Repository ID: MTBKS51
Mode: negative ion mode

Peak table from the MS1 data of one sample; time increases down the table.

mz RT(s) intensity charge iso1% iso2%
125.873 784 1.5e1 - - -
299.257 784 3.5e1 - - -
140.868 784 1.4e1 - - -
114.938 784 1.3e1 - - -
199.851 785 9.3e0 - - -
197.809 785 4.1e1 - - -
125.929 785 1.2e1 - - -
339.208 785 5.1e0 - - -
138.873 786 2.6e1 - - -
308.705 786 7.1e0 - - -
127.869 786 1.3e1 - - -
518.960 787 9.1e0 - - -
161.875 787 9.1e0 - - -
112.985 787 8.1e0 - - -
311.169 787 2.1e1 - - -
405.265 788 2.6e1 - - -
178.862 788 1.2e1 - - -
925.212 788 7.1e0 - - -
199.807 788 2.2e1 - - -
164.837 789 1.2e1 - - -
326.774 789 7.1e0 - - -
129.873 789 5.1e0 - - -
118.930 790 8.1e0 - - -
321.210 790 7.1e0 - - -
135.897 790 9.1e0 - - -
162.979 790 6.1e0 - - -
138.868 791 2.0e1 - - -
134.888 791 5.0e1 - - -
118.920 791 7.9e0 - - -
117.929 793 2.2e1 - - -
176.823 793 1.1e1 - - -
293.181 794 1.4e1 - - -
199.804 794 2.6e1 - - -
318.732 794 1.0e1 - - -
125.875 795 1.5e1 - - -
208.828 795 7.5e0 - - -
102.911 795 6.3e0 - - -
129.868 796 9.0e0 - - -
102.959 796 5.2e0 - - -
195.814 796 3.2e1 - - -
157.863 796 5.1e0 - - -
174.832 797 4.3e1 - - -
161.869 797 1.4e1 - - -
162.986 797 7.1e0 - - -
184.854 797 7.1e0 - - -
101.925 797 5.1e0 - - -
293.181 798 1.4e1 - - -
324.755 798 6.1e0 - - -
629.159 798 4.1e0 - - -
486.290 799 2.7e1 - - -
311.171 799 2.2e1 - - -
118.900 799 8.6e0 - - -
163.865 799 1.6e1 - - -
104.915 799 5.8e0 - - -
176.829 800 1.9e1 - - -
134.986 800 7.1e0 - - -
314.731 801 1.1e1 - - -
188.894 801 5.1e0 - - -
132.912 801 4.1e0 - - -
713.168 801 9.1e0 - - -
486.281 802 2.8e1 - - -
322.770 802 6.1e0 - - -
925.213 802 6.1e0 - - -
136.875 802 4.2e1 - - -
138.872 802 2.4e1 - - -
140.866 802 1.2e1 - - -
118.991 802 6.1e0 - - -
157.866 802 5.1e0 - - -
178.862 803 1.3e1 - - -
125.922 803 6.1e0 - - -
368.974 803 4.7e0 - - -
199.802 804 1.6e1 - - -
159.869 804 1.1e1 - - -
697.528 804 5.1e0 - - -
117.928 805 2.6e1 - - -
114.939 805 1.7e1 - - -
161.867 805 1.7e1 - - -
127.870 805 1.0e1 - - -
141.869 805 9.1e0 - - -
128.922 805 8.1e0 - - -
643.439 805 4.1e0 - - -
101.940 805 6.7e0 - - -
714.190 805 4.1e0 - - -
118.910 806 1.3e1 - - -
328.761 806 7.1e0 - - -
134.983 806 5.1e0 - - -
137.009 807 3.3e1 - - -
486.288 807 2.2e1 - - -
197.808 807 4.5e1 - - -
174.830 808 4.9e1 - - -
406.268 808 7.1e0 - - -
112.982 808 5.1e0 - - -
137.006 809 2.6e1 - - -
199.807 809 1.4e1 - - -
789.524 810 7.1e0 - - -
401.815 810 7.1e0 - - -
485.284 811 6.0e1 - - -
134.887 811 5.7e1 - - -
176.826 811 1.3e1 - - -
326.755 811 1.1e1 - - -
216.837 811 9.7e0 - - -
206.973 812 6.1e0 - - -
197.813 812 4.2e1 - - -
125.877 812 1.8e1 - - -
183.017 812 9.1e0 - - -
110.940 813 5.1e0 - - -
300.875 813 8.1e0 - - -
174.827 814 4.4e1 - - -
320.734 814 9.1e0 - - -
136.874 814 4.3e1 - - -
178.867 815 1.1e1 - - -
112.983 815 1.0e1 - - -
486.281 816 1.9e1 - - -
117.924 816 2.4e1 - - -
339.205 816 7.8e0 - - -
144.899 817 8.8e0 - - -
153.877 817 5.7e0 - - -
160.842 817 2.6e1 - - -
101.923 818 6.1e0 - - -
316.737 818 2.2e1 - - -
713.182 818 8.1e0 - - -
163.866 818 7.8e0 - - -
118.897 818 6.9e0 - - -
127.893 818 6.4e0 - - -
174.831 819 5.0e1 - - -
138.873 819 2.2e1 - - -
199.805 819 1.7e1 - - -
140.869 819 1.1e1 - - -
206.823 819 8.1e0 - - -
216.851 820 1.0e1 - - -
176.826 820 1.1e1 - - -
158.933 820 7.2e0 - - -
114.932 822 1.0e1 - - -
162.981 822 8.1e0 - - -
270.860 822 7.1e0 - - -
1001.253 822 7.1e0 - - -
326.742 823 8.1e0 - - -
326.794 823 6.2e0 - - -
297.742 823 4.1e0 - - -
174.827 824 4.4e1 - - -
163.868 824 9.7e0 - - -
197.808 824 2.8e1 - - -
171.836 824 1.0e1 - - -
117.927 825 2.5e1 - - -
293.172 825 1.4e1 - - -
406.275 825 1.2e1 - - -
154.866 825 4.1e0 - - -
314.734 825 1.7e1 - - -
102.939 825 1.5e1 - - -
135.893 826 8.1e0 - - -
199.804 826 1.5e1 - - -
316.726 828 1.8e1 - - -
669.515 828 8.5e0 - - -
161.862 829 1.4e1 - - -
112.990 829 1.1e1 - - -
144.898 829 5.1e0 - - -
127.870 829 9.4e0 - - -
249.147 829 7.1e0 - - -
197.813 830 3.1e1 - - -
140.871 830 1.3e1 - - -
159.873 830 1.1e1 - - -
326.755 831 1.2e1 - - -
218.831 831 1.0e1 - - -
637.155 831 8.1e0 - - -
126.884 831 6.1e0 - - -
214.827 831 6.1e0 - - -
176.827 831 2.1e1 - - -
264.175 831 8.1e0 - - -
485.291 832 4.9e1 - - -
114.938 832 1.2e1 - - -
321.209 832 1.2e1 - - -
265.147 832 7.1e0 - - -
711.527 833 5.1e0 - - -
324.763 834 1.5e1 - - -
102.911 834 8.2e0 - - -
112.984 834 1.1e1 - - -
492.110 836 5.1e0 - - -
118.927 836 9.4e0 - - -
125.928 836 9.4e0 - - -
206.824 836 9.1e0 - - -
160.843 837 1.9e1 - - -
316.722 837 1.4e1 - - -
200.856 837 9.1e0 - - -
263.162 838 2.5e1 - - -
112.981 838 1.0e1 - - -
134.886 838 4.7e1 - - -
136.871 838 3.2e1 - - -
195.813 838 2.7e1 - - -
293.177 839 2.3e1 - - -
137.011 839 2.1e1 - - -
407.263 839 1.4e1 - - -
978.729 839 5.1e0 - - -
100.931 840 6.1e1 - - -
160.843 841 2.3e1 - - -
481.329 841 8.1e0 - - -
324.762 842 1.2e1 - - -
101.931 842 8.1e0 - - -
263.167 843 3.1e1 - - -
197.809 843 2.9e1 - - -
887.673 843 9.1e0 - - -
135.894 843 6.6e0 - - -
104.930 843 5.1e0 - - -
182.860 844 1.7e1 - - -
183.017 844 8.1e0 - - -
316.730 844 2.4e1 - - -
208.826 846 1.9e1 - - -
486.285 846 1.1e1 - - -
467.336 846 9.1e0 - - -
161.869 847 1.7e1 - - -
324.759 847 9.7e0 - - -
128.929 847 9.1e0 - - -
210.823 847 9.1e0 - - -
188.892 847 6.1e0 - - -
137.010 847 2.2e1 - - -
887.706 848 1.1e1 - - -
161.865 849 1.5e1 - - -
118.924 849 1.2e1 - - -
174.829 849 5.6e1 - - -
117.928 849 3.4e1 - - -
176.832 849 2.1e1 - - -
406.267 849 1.4e1 - - -
163.869 849 1.3e1 - - -
326.186 849 1.1e1 - - -
429.281 849 1.1e1 - - -
153.872 849 6.1e0 - - -
114.939 850 1.2e1 - - -
140.867 850 8.8e0 - - -
134.894 850 4.1e1 - - -
467.308 851 1.2e1 - - -
195.808 851 1.9e1 - - -
314.735 851 1.5e1 - - -
326.765 851 1.3e1 - - -
263.165 852 3.1e1 - - -
299.257 852 7.1e0 - - -
683.517 852 1.1e1 - - -
127.870 853 9.1e0 - - -
411.245 853 1.6e1 - - -
887.678 853 1.4e1 - - -
180.860 854 2.7e1 - - -
293.181 854 1.8e1 - - -
316.740 854 1.3e1 - - -
685.504 854 1.0e1 - - -
925.207 854 9.1e0 - - -
178.865 854 1.9e1 - - -
120.900 854 7.7e0 - - -
180.865 856 1.7e1 - - -
140.874 856 1.1e1 - - -
199.806 856 1.6e1 - - -
134.894 857 4.2e1 - - -
916.732 857 6.1e0 - - -
182.861 857 1.6e1 - - -
113.927 857 1.3e1 - - -
326.754 857 1.0e1 - - -
669.497 857 9.1e0 - - -
325.188 858 3.5e1 - - -
263.168 858 3.3e1 - - -
606.274 858 2.6e1 - - -
101.929 858 1.4e1 - - -
208.825 858 1.2e1 - - -
160.842 859 1.8e1 - - -
314.721 859 9.1e0 - - -
118.933 859 8.2e0 - - -
138.873 859 2.7e1 - - -
320.733 859 1.3e1 - - -
607.262 860 1.7e1 - - -
299.253 860 7.1e0 - - -
467.315 860 1.2e1 - - -
902.695 860 7.1e0 - - -
178.870 861 1.7e1 - - -
160.846 861 1.4e1 - - -
101.926 861 1.3e1 - - -
182.855 862 1.6e1 - - -
163.860 862 1.1e1 - - -
192.831 862 5.1e0 - - -
683.495 863 1.5e1 - - -
901.684 863 1.2e1 - - -
339.208 863 1.1e1 - - -
114.937 864 1.5e1 - - -
199.804 864 1.2e1 - - -
406.269 865 2.6e1 - - -
137.010 865 1.4e1 - - -
125.926 866 1.4e1 - - -
485.286 866 4.3e1 - - -
293.182 866 1.9e1 - - -
118.900 866 1.6e1 - - -
164.842 866 9.1e0 - - -
325.180 867 3.9e1 - - -
161.867 867 1.8e1 - - -
113.927 867 1.7e1 - - -
699.487 867 1.3e1 - - -
184.858 867 1.2e1 - - -
234.818 867 8.1e0 - - -
100.931 868 6.2e1 - - -
199.855 868 2.5e1 - - -
195.812 868 2.2e1 - - -
310.741 868 1.2e1 - - -
518.970 868 1.0e1 - - -
129.869 868 7.1e0 - - -
128.923 868 5.1e0 - - -
466.332 869 9.1e0 - - -
208.827 869 1.5e1 - - -
494.110 869 7.1e0 - - -
117.926 870 3.4e1 - - -
176.825 870 1.9e1 - - -
887.672 870 1.7e1 - - -
101.933 870 1.3e1 - - -
658.461 870 8.1e0 - - -
199.851 870 2.4e1 - - -
349.246 870 8.1e0 - - -
174.830 871 4.9e1 - - -
180.862 871 2.2e1 - - -
114.935 871 1.5e1 - - -
902.676 871 1.3e1 - - -
572.445 871 1.0e1 - - -
411.253 872 1.0e1 - - -
202.928 872 4.1e0 - - -
134.891 872 6.0e1 - - -
437.339 872 1.5e1 - - -
210.829 872 1.2e1 - - -
183.009 872 8.1e0 - - -
691.404 873 1.3e1 - - -
118.931 873 9.6e0 - - -
112.985 873 1.5e1 - - -
495.323 873 1.2e1 - - -
641.443 873 8.1e0 - - -
492.099 874 1.2e1 - - -
173.832 874 7.1e0 - - -
178.862 874 1.7e1 - - -
316.735 874 1.6e1 - - -
162.840 874 1.5e1 - - -
137.006 875 2.0e1 - - -
113.929 875 1.4e1 - - -
176.823 875 1.2e1 - - -
509.365 875 9.4e0 - - -
691.393 875 2.1e1 - - -
779.415 875 5.1e0 - - -
293.178 876 2.8e1 - - -
521.022 876 7.1e0 - - -
210.815 876 8.1e0 - - -
161.864 877 1.3e1 - - -
117.927 878 3.1e1 - - -
101.933 878 1.6e1 - - -
715.497 878 9.1e0 - - -
270.854 878 8.1e0 - - -
451.329 878 1.8e1 - - -
125.927 878 1.0e1 - - -
174.826 879 4.7e1 - - -
159.869 879 1.3e1 - - -
641.440 879 1.0e1 - - -
127.880 880 9.1e0 - - -
144.920 880 1.1e1 - - -
449.267 880 4.1e0 - - -
199.853 881 2.7e1 - - -
176.832 881 1.6e1 - - -
140.869 881 1.3e1 - - -
164.837 881 9.1e0 - - -
136.871 882 2.5e1 - - -
457.311 882 9.0e0 - - -
160.846 882 1.3e1 - - -
518.971 882 9.1e0 - - -
118.896 882 7.1e0 - - -
162.836 883 2.0e1 - - -
712.512 883 1.8e1 - - -
102.937 883 1.6e1 - - -
174.827 884 4.2e1 - - -
667.543 884 1.1e1 - - -
325.181 884 3.6e1 - - -
112.983 884 1.5e1 - - -
163.861 884 1.2e1 - - -
190.898 884 6.1e0 - - -
711.496 885 2.1e1 - - -
316.743 885 2.0e1 - - -
421.229 885 1.6e1 - - -
114.933 885 1.5e1 - - -
263.165 886 4.0e1 - - -
312.746 886 1.1e1 - - -
685.541 886 8.3e0 - - -
160.839 887 1.8e1 - - -
486.284 887 1.8e1 - - -
101.931 887 2.1e1 - - -
234.813 887 1.2e1 - - -
572.425 888 2.0e1 - - -
492.107 888 1.8e1 - - -
670.483 888 1.5e1 - - -
888.697 889 1.8e1 - - -
917.656 889 8.1e0 - - -
321.215 890 1.6e1 - - -
136.889 890 3.2e1 - - -
481.335 890 2.1e1 - - -
125.924 891 1.8e1 - - -
113.928 891 1.5e1 - - -
200.859 891 3.0e1 - - -
134.894 892 5.5e1 - - -
670.501 892 1.6e1 - - -
485.283 893 4.6e1 - - -
465.331 893 2.6e1 - - -
112.985 893 2.2e1 - - -
138.869 893 1.6e1 - - -
407.273 893 1.1e1 - - -
234.824 894 1.7e1 - - -
